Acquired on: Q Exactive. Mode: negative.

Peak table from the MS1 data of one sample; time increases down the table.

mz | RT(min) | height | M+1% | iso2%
436.042 | 4.37 | 4.0e4 | - | -
89.047 | 4.39 | 1.1e5 | - | -
117.053 | 4.39 | 9.6e4 | - | -
288.045 | 4.39 | 9.5e4 | - | -
221.118 | 4.39 | 5.9e4 | - | -
751.554 | 4.39 | 5.8e4 | - | -
446.076 | 4.39 | 5.5e4 | - | -
900.179 | 4.39 | 5.0e4 | - | -
511.084 | 4.39 | 4.9e4 | - | -
105.008 | 4.39 | 4.5e4 | - | -
518.068 | 4.39 | 3.9e4 | - | -
422.085 | 4.39 | 3.9e4 | - | -
223.035 | 4.42 | 2.3e5 | - | -
88.988 | 4.42 | 1.1e5 | - | -
221.022 | 4.42 | 8.7e4 | - | -
390.022 | 4.42 | 8.4e4 | - | -
156.076 | 4.42 | 7.8e4 | - | -
413.047 | 4.42 | 6.3e4 | - | -
418.069 | 4.42 | 5.2e4 | - | -
454.062 | 4.44 | 6.4e4 | - | -
117.015 | 4.44 | 1.8e5 | - | -
116.986 | 4.44 | 9.7e4 | - | -
137.036 | 4.44 | 8.7e4 | - | -
868.578 | 4.44 | 8.1e4 | - | -
110.976 | 4.44 | 7.2e4 | - | -
147.045 | 4.44 | 6.1e4 | - | -
137.025 | 4.44 | 5.8e4 | - | -
789.554 | 4.44 | 5.5e4 | - | -
74.992 | 4.44 | 4.3e4 | - | -
535.075 | 4.44 | 4.2e4 | - | -
391.023 | 4.44 | 3.8e4 | - | -
170.092 | 4.47 | 1.1e5 | - | -
329.013 | 4.47 | 8.1e4 | - | -
175.042 | 4.47 | 6.3e4 | - | -
151.050 | 4.47 | 6.2e4 | - | -
822.584 | 4.47 | 5.9e4 | - | -
380.977 | 4.47 | 5.7e4 | - | -
125.036 | 4.47 | 5.6e4 | - | -
186.041 | 4.47 | 4.5e4 | - | -
412.046 | 4.49 | 2.5e5 | - | -
378.074 | 4.49 | 1.3e5 | - | -
221.020 | 4.49 | 1.1e5 | - | -
306.089 | 4.49 | 1.1e5 | - | -
221.042 | 4.49 | 9.2e4 | - | -
599.093 | 4.49 | 7.4e4 | - | -
221.119 | 4.49 | 6.3e4 | - | -
308.088 | 4.49 | 5.7e4 | - | -
121.041 | 4.49 | 5.7e4 | - | -
112.041 | 4.49 | 5.0e4 | - | -
261.043 | 4.51 | 6.1e4 | - | -
335.063 | 4.51 | 5.8e4 | - | -
621.077 | 4.51 | 7.6e4 | - | -
763.567 | 4.51 | 7.5e4 | - | -
794.152 | 4.51 | 6.2e4 | - | -
220.944 | 4.51 | 5.9e4 | - | -
96.009 | 4.51 | 5.8e4 | - | -
112.999 | 4.51 | 5.8e4 | - | -
871.596 | 4.51 | 4.3e4 | - | -
479.085 | 4.51 | 3.9e4 | - | -
379.070 | 4.54 | 4.3e5 | - | -
307.085 | 4.54 | 4.2e5 | - | -
173.096 | 4.54 | 2.5e5 | - | -
376.058 | 4.54 | 1.9e5 | - | -
433.025 | 4.54 | 1.6e5 | 17 | -
182.991 | 4.54 | 1.6e5 | - | -
436.055 | 4.54 | 1.4e5 | - | -
72.017 | 4.54 | 1.3e5 | - | -
565.088 | 4.54 | 1.2e5 | - | -
407.029 | 4.54 | 1.1e5 | - | -
423.048 | 4.54 | 1.1e5 | - | -
333.028 | 4.54 | 7.4e4 | - | -
677.049 | 4.54 | 6.7e4 | - | -
325.005 | 4.54 | 6.1e4 | - | -
275.058 | 4.54 | 5.9e4 | - | -
742.543 | 4.54 | 5.6e4 | - | -
392.065 | 4.54 | 4.7e4 | - | -
220.179 | 4.54 | 4.3e4 | - | -
243.081 | 4.54 | 4.0e4 | - | -
429.048 | 4.54 | 4.0e4 | - | -
318.052 | 4.54 | 4.0e4 | - | -
243.013 | 4.56 | 2.0e5 | - | -
150.049 | 4.56 | 3.2e5 | - | -
445.074 | 4.56 | 3.2e5 | - | -
80.965 | 4.56 | 1.5e5 | - | -
432.119 | 4.56 | 1.4e5 | - | -
152.036 | 4.56 | 7.0e4 | - | -
239.141 | 4.56 | 6.3e4 | - | -
114.936 | 4.56 | 6.1e4 | - | -
443.101 | 4.56 | 5.7e4 | - | -
305.033 | 4.56 | 5.6e4 | - | -
382.036 | 4.56 | 5.4e4 | - | -
123.902 | 4.56 | 5.1e4 | - | -
350.063 | 4.56 | 4.9e4 | - | -
252.023 | 4.56 | 4.3e4 | - | -
334.096 | 4.56 | 3.8e4 | - | -
94.030 | 4.56 | 3.8e4 | - | -
117.024 | 4.59 | 1.3e5 | - | -
117.015 | 4.59 | 1.3e5 | - | -
117.016 | 4.59 | 1.3e5 | - | -
481.025 | 4.59 | 1.1e5 | 21 | -
549.090 | 4.59 | 1.1e5 | 21 | -
117.053 | 4.59 | 1.1e5 | - | -
152.981 | 4.59 | 8.9e4 | - | -
361.040 | 4.59 | 8.2e4 | - | -
247.027 | 4.59 | 4.7e4 | - | -
84.046 | 4.59 | 4.7e4 | - | -
124.041 | 4.59 | 4.6e4 | - | -
164.029 | 4.59 | 4.3e4 | - | -
83.025 | 4.59 | 4.0e4 | - | -
488.086 | 4.61 | 4.0e4 | - | -
365.054 | 4.61 | 2.8e5 | - | -
381.032 | 4.61 | 2.6e5 | - | -
709.075 | 4.61 | 1.3e5 | - | -
434.063 | 4.61 | 5.7e4 | - | -
74.033 | 4.61 | 4.3e4 | - | -
435.095 | 4.64 | 3.8e4 | - | -
437.040 | 4.66 | 1.5e5 | - | -
88.988 | 4.66 | 9.1e4 | - | -
116.986 | 4.66 | 7.3e4 | - | -
93.035 | 4.66 | 6.3e4 | - | -
220.944 | 4.66 | 4.3e4 | - | -
369.058 | 4.66 | 3.8e4 | - | -
422.048 | 4.71 | 4.8e5 | - | -
394.053 | 4.71 | 1.1e5 | - | -
396.051 | 4.71 | 8.2e4 | - | -
330.028 | 4.71 | 7.8e4 | - | -
344.068 | 4.71 | 6.0e4 | - | -
364.059 | 4.71 | 5.0e4 | - | -
338.973 | 4.71 | 4.6e4 | - | -
411.085 | 4.73 | 2.2e5 | 18 | -
408.097 | 4.74 | 2.6e5 | - | -
654.106 | 4.74 | 5.0e4 | - | -
146.025 | 4.74 | 4.9e4 | - | -
250.057 | 4.74 | 4.8e4 | - | -
467.055 | 4.74 | 4.5e4 | - | -
152.036 | 4.74 | 4.5e4 | - | -
130.051 | 4.76 | 1.4e5 | - | -
186.041 | 4.76 | 5.2e4 | - | -
145.034 | 4.76 | 4.8e4 | - | -
847.597 | 4.76 | 4.6e4 | - | -
157.015 | 4.76 | 4.5e4 | - | -
473.037 | 4.79 | 1.1e5 | 19 | -
425.075 | 4.79 | 6.4e4 | - | -
652.106 | 4.79 | 5.6e4 | - | -
98.967 | 4.79 | 5.0e4 | - | -
221.117 | 4.79 | 4.9e4 | - | -
122.025 | 4.79 | 4.3e4 | - | -
402.062 | 4.79 | 3.8e4 | - | -
653.103 | 4.81 | 1.9e5 | - | -
842.160 | 4.81 | 6.1e4 | - | -
171.067 | 4.81 | 5.1e4 | - | -
119.035 | 4.81 | 4.1e4 | - | -
420.060 | 4.84 | 1.2e5 | - | -
91.040 | 4.84 | 1.1e5 | - | -
481.101 | 4.84 | 9.5e4 | - | -
100.041 | 4.84 | 6.5e4 | - | -
145.010 | 4.84 | 6.2e4 | - | -
316.068 | 4.84 | 4.8e4 | - | -
465.106 | 4.84 | 4.6e4 | - | -
112.999 | 4.84 | 4.2e4 | - | -
346.060 | 4.86 | 2.1e5 | 20 | -
259.066 | 4.86 | 2.9e5 | 14 | -
345.064 | 4.86 | 2.0e5 | - | -
392.053 | 4.86 | 1.9e5 | - | -
469.120 | 4.86 | 6.5e4 | - | -
478.102 | 4.86 | 5.8e4 | - | -
114.936 | 4.86 | 5.6e4 | - | -
175.042 | 4.86 | 5.5e4 | - | -
453.071 | 4.86 | 4.4e4 | - | -
159.067 | 4.86 | 4.3e4 | - | -
466.103 | 4.86 | 3.8e4 | - | -
88.041 | 4.89 | 5.4e4 | - | -
848.609 | 4.89 | 5.0e4 | - | -
129.024 | 4.89 | 4.7e4 | - | -
261.006 | 4.89 | 4.2e4 | - | -
130.023 | 4.91 | 4.3e5 | - | -
259.031 | 4.91 | 3.9e5 | 30 | -
428.069 | 4.91 | 6.1e4 | - | -
228.052 | 4.93 | 3.9e4 | - | -
405.049 | 4.94 | 2.2e5 | - | -
372.972 | 4.94 | 1.9e5 | - | -
368.056 | 4.94 | 1.5e5 | - | -
272.042 | 4.94 | 1.0e5 | - | -
266.067 | 4.94 | 9.6e4 | 20 | -
407.101 | 4.94 | 7.8e4 | - | -
371.975 | 4.94 | 6.1e4 | - | -
587.092 | 4.94 | 6.1e4 | 13 | -
883.166 | 4.94 | 3.9e4 | - | -
897.125 | 4.94 | 3.9e4 | - | -
840.161 | 4.96 | 8.4e4 | - | -
841.158 | 4.99 | 1.6e5 | - | -
915.192 | 4.99 | 9.7e4 | - | -
453.107 | 4.99 | 6.4e4 | - | -
152.981 | 4.99 | 5.2e4 | - | -
171.067 | 4.99 | 5.1e4 | - | -
519.081 | 4.99 | 3.9e4 | - | -
447.096 | 5.01 | 8.8e4 | - | -
345.028 | 5.01 | 5.0e5 | - | -
319.049 | 5.01 | 2.0e5 | - | -
305.069 | 5.01 | 1.2e5 | - | -
236.005 | 5.01 | 1.0e5 | - | -
288.976 | 5.01 | 8.2e4 | - | -
404.066 | 5.01 | 6.1e4 | - | -
157.051 | 5.01 | 5.8e4 | - | -
83.025 | 5.01 | 4.4e4 | - | -
112.999 | 5.01 | 4.2e4 | - | -
404.089 | 5.03 | 5.0e4 | - | -
171.078 | 5.04 | 5.4e5 | 7 | -
245.078 | 5.04 | 5.4e4 | - | -
200.057 | 5.04 | 4.4e4 | - | -
425.101 | 5.04 | 4.1e4 | - | -
112.004 | 5.04 | 4.0e4 | - | -
291.053 | 5.06 | 1.2e5 | - | -
855.173 | 5.06 | 7.4e4 | - | -
153.067 | 5.06 | 6.1e4 | - | -
199.025 | 5.06 | 5.2e4 | - | -
186.041 | 5.06 | 4.4e4 | - | -
157.015 | 5.06 | 4.4e4 | - | -
158.046 | 5.06 | 4.3e4 | - | -
347.043 | 5.09 | 1.2e5 | 16 | -
346.032 | 5.09 | 6.7e4 | - | -
346.048 | 5.09 | 3.9e4 | - | -
131.091 | 5.11 | 3.1e5 | - | -
294.994 | 5.11 | 2.2e5 | 10 | -
109.041 | 5.11 | 6.1e4 | - | -
82.030 | 5.11 | 3.8e4 | - | -
146.046 | 5.14 | 3.1e5 | - | -
129.014 | 5.14 | 7.4e4 | - | -
191.011 | 5.14 | 6.1e4 | - | -
220.179 | 5.14 | 5.4e4 | - | -
129.059 | 5.14 | 4.9e4 | - | -
103.999 | 5.14 | 4.8e4 | - | -
135.045 | 5.14 | 3.8e4 | - | -
185.155 | 5.14 | 3.8e4 | - | -
76.970 | 5.16 | 1.9e5 | - | -
551.107 | 5.16 | 8.0e4 | - | -
140.036 | 5.16 | 4.8e4 | - | -
125.025 | 5.16 | 4.8e4 | - | -
191.029 | 5.16 | 4.7e4 | - | -
238.979 | 5.16 | 4.6e4 | - | -
219.052 | 5.19 | 5.8e4 | - | -
293.998 | 5.21 | 6.8e4 | - | -
127.052 | 5.24 | 4.9e4 | - | -
87.045 | 5.26 | 8.0e4 | - | -
145.010 | 5.26 | 5.8e4 | - | -
128.981 | 5.26 | 5.6e4 | - | -
154.088 | 5.29 | 5.7e4 | - | -
168.082 | 5.31 | 4.5e4 | - | -
171.067 | 5.31 | 4.4e4 | - | -
129.015 | 5.34 | 8.3e4 | - | -
191.011 | 5.34 | 6.0e4 | - | -
145.034 | 5.36 | 5.2e4 | - | -
576.077 | 5.36 | 4.4e4 | - | -
343.053 | 5.41 | 1.1e5 | - | -
318.065 | 5.41 | 7.1e4 | - | -
344.032 | 5.41 | 1.2e5 | - | -
172.958 | 5.41 | 1.1e5 | - | -
101.036 | 5.41 | 6.2e4 | - | -
174.041 | 5.41 | 5.5e4 | - | -
83.025 | 5.41 | 4.3e4 | - | -
407.065 | 5.44 | 2.4e5 | - | -
74.025 | 5.44 | 1.5e5 | - | -
376.070 | 5.44 | 1.4e5 | 16 | 15
305.069 | 5.44 | 1.3e5 | - | -
129.015 | 5.44 | 8.6e4 | - | -
335.080 | 5.44 | 8.3e4 | - | -
100.986 | 5.44 | 7.9e4 | - | -
103.040 | 5.44 | 4.9e4 | - | -
406.068 | 5.44 | 4.5e4 | - | -
173.027 | 5.44 | 4.5e4 | - | -
375.074 | 5.44 | 3.8e4 | - | -
361.023 | 5.49 | 8.0e4 | - | -
191.029 | 5.49 | 7.1e4 | - | -
378.049 | 5.49 | 6.3e4 | - | -
185.082 | 5.49 | 5.6e4 | - | -
112.041 | 5.49 | 5.0e4 | - | -
163.017 | 5.49 | 3.9e4 | - | -
191.011 | 5.51 | 8.2e4 | - | -
143.072 | 5.51 | 6.6e4 | - | -
82.030 | 5.51 | 4.2e4 | - | -
433.081 | 5.54 | 9.1e4 | - | -
95.025 | 5.54 | 4.6e4 | - | -
231.052 | 5.54 | 4.1e4 | - | -
228.052 | 5.54 | 4.1e4 | - | -
407.065 | 5.56 | 1.4e5 | - | -
423.060 | 5.56 | 1.3e5 | - | -
376.070 | 5.56 | 1.3e5 | - | -
391.054 | 5.56 | 5.5e4 | - | -
375.074 | 5.56 | 4.7e4 | - | -
220.179 | 5.56 | 4.7e4 | - | -
264.161 | 5.56 | 4.5e4 | - | -
244.047 | 5.59 | 1.1e5 | - | -
129.015 | 5.59 | 9.7e4 | - | -
350.043 | 5.59 | 3.9e4 | - | -
146.025 | 5.61 | 5.6e4 | - | -
199.013 | 5.61 | 4.9e4 | - | -
136.101 | 5.64 | 1.3e5 | - | -
171.042 | 5.64 | 1.2e5 | - | -
96.009 | 5.64 | 4.8e4 | - | -
220.047 | 5.66 | 4.0e5 | - | -
126.020 | 5.66 | 8.5e4 | - | -
201.041 | 5.66 | 7.9e4 | - | -
163.018 | 5.66 | 5.8e4 | - | -
97.030 | 5.66 | 4.5e4 | - | -
122.025 | 5.66 | 3.8e4 | - | -
379.034 | 5.69 | 2.7e5 | 13 | -
389.053 | 5.69 | 1.5e5 | - | -
461.075 | 5.69 | 1.2e5 | - | -
191.090 | 5.69 | 7.0e4 | - | -
318.019 | 5.69 | 4.7e4 | - | -
441.016 | 5.69 | 4.7e4 | - | -
130.999 | 5.69 | 4.5e4 | - | -
261.062 | 5.71 | 2.1e5 | 12 | -
191.029 | 5.71 | 1.3e5 | - | -
378.037 | 5.71 | 1.0e5 | - | -
191.027 | 5.71 | 8.3e4 | - | -
130.051 | 5.71 | 6.7e4 | - | -
236.005 | 5.71 | 6.7e4 | - | -
206.068 | 5.71 | 5.1e4 | - | -
305.033 | 5.71 | 3.9e4 | - | -
460.078 | 5.71 | 3.8e4 | - | -
111.020 | 5.74 | 1.8e5 | - | -
129.015 | 5.74 | 1.5e5 | - | -
83.025 | 5.74 | 3.9e4 | - | -
400.034 | 5.76 | 8.2e4 | - | -
72.017 | 5.76 | 4.7e4 | - | -
171.078 | 5.76 | 4.0e4 | - | -
102.028 | 5.76 | 3.9e4 | - | -
156.031 | 5.79 | 1.0e5 | - | -
103.999 | 5.79 | 5.2e4 | - | -
397.063 | 5.79 | 5.1e4 | - | -
437.039 | 5.79 | 4.3e4 | - | -
152.981 | 5.79 | 4.1e4 | - | -
191.010 | 5.81 | 1.7e5 | - | -
129.058 | 5.81 | 8.4e4 | - | -
152.036 | 5.81 | 8.0e4 | - | -
313.018 | 5.81 | 5.1e4 | - | -
188.029 | 5.81 | 5.0e4 | - | -
179.020 | 5.81 | 4.3e4 | - | -
128.981 | 5.84 | 1.3e5 | - | -
138.020 | 5.84 | 1.0e5 | - | -
171.030 | 5.84 | 9.4e4 | - | -
192.041 | 5.84 | 6.8e4 | - | -
391.054 | 5.84 | 6.0e4 | - | -
162.970 | 5.84 | 5.3e4 | - | -
172.949 | 5.84 | 4.7e4 | - | -
372.039 | 5.84 | 3.9e4 | - | -
216.015 | 5.86 | 3.7e5 | - | -
159.030 | 5.86 | 1.8e5 | - | -
191.028 | 5.86 | 1.6e5 | - | -
417.030 | 5.86 | 1.2e5 | - | -
350.063 | 5.86 | 1.1e5 | - | -
190.951 | 5.86 | 1.1e5 | - | -
194.992 | 5.86 | 7.8e4 | - | -
237.026 | 5.86 | 6.5e4 | - | -
185.082 | 5.86 | 5.8e4 | - | -
232.047 | 5.86 | 5.8e4 | - | -
374.027 | 5.86 | 5.6e4 | - | -
322.068 | 5.86 | 5.3e4 | - | -
337.059 | 5.86 | 4.3e4 | - | -
388.023 | 5.86 | 4.3e4 | - | -
462.079 | 5.86 | 3.9e4 | - | -
129.015 | 5.89 | 2.3e5 | - | -
393.038 | 5.89 | 1.7e5 | - | -
178.044 | 5.89 | 1.4e5 | - | -
217.016 | 5.89 | 1.3e5 | - | -
154.015 | 5.89 | 1.1e5 | - | -
273.026 | 5.89 | 9.1e4 | - | -
199.013 | 5.89 | 6.6e4 | - | -
145.003 | 5.89 | 6.3e4 | - | -
234.986 | 5.89 | 4.3e4 | - | -
145.061 | 5.89 | 4.0e4 | - | -
381.032 | 5.91 | 4.3e5 | - | -
392.048 | 5.91 | 2.8e5 | - | -
200.021 | 5.91 | 2.7e5 | - | -
131.024 | 5.91 | 2.5e5 | - | -
348.063 | 5.91 | 2.1e5 | - | -
175.014 | 5.91 | 1.7e5 | - | -
293.052 | 5.91 | 1.5e5 | - | -
487.021 | 5.91 | 1.1e5 | - | -
320.068 | 5.91 | 1.0e5 | - | -
308.987 | 5.91 | 9.5e4 | - | -
173.002 | 5.91 | 9.4e4 | - | -
149.034 | 5.91 | 9.2e4 | - | -
469.011 | 5.91 | 9.0e4 | - | -
251.018 | 5.91 | 7.5e4 | - | -
335.027 | 5.91 | 7.4e4 | - | -
233.155 | 5.91 | 7.2e4 | - | -
303.036 | 5.91 | 6.6e4 | - | -
129.026 | 5.91 | 6.5e4 | - | -
384.098 | 5.91 | 6.2e4 | - | -
322.051 | 5.91 | 5.3e4 | - | -
395.048 | 5.93 | 4.0e5 | - | -
317.016 | 5.93 | 3.0e5 | - | -
431.069 | 5.93 | 2.0e5 | - | -
411.043 | 5.93 | 9.4e4 | - | -
141.020 | 5.93 | 2.5e5 | - | -
369.008 | 5.93 | 2.1e5 | - | -
418.044 | 5.93 | 1.6e5 | 19 | -
166.044 | 5.93 | 7.9e4 | - | -
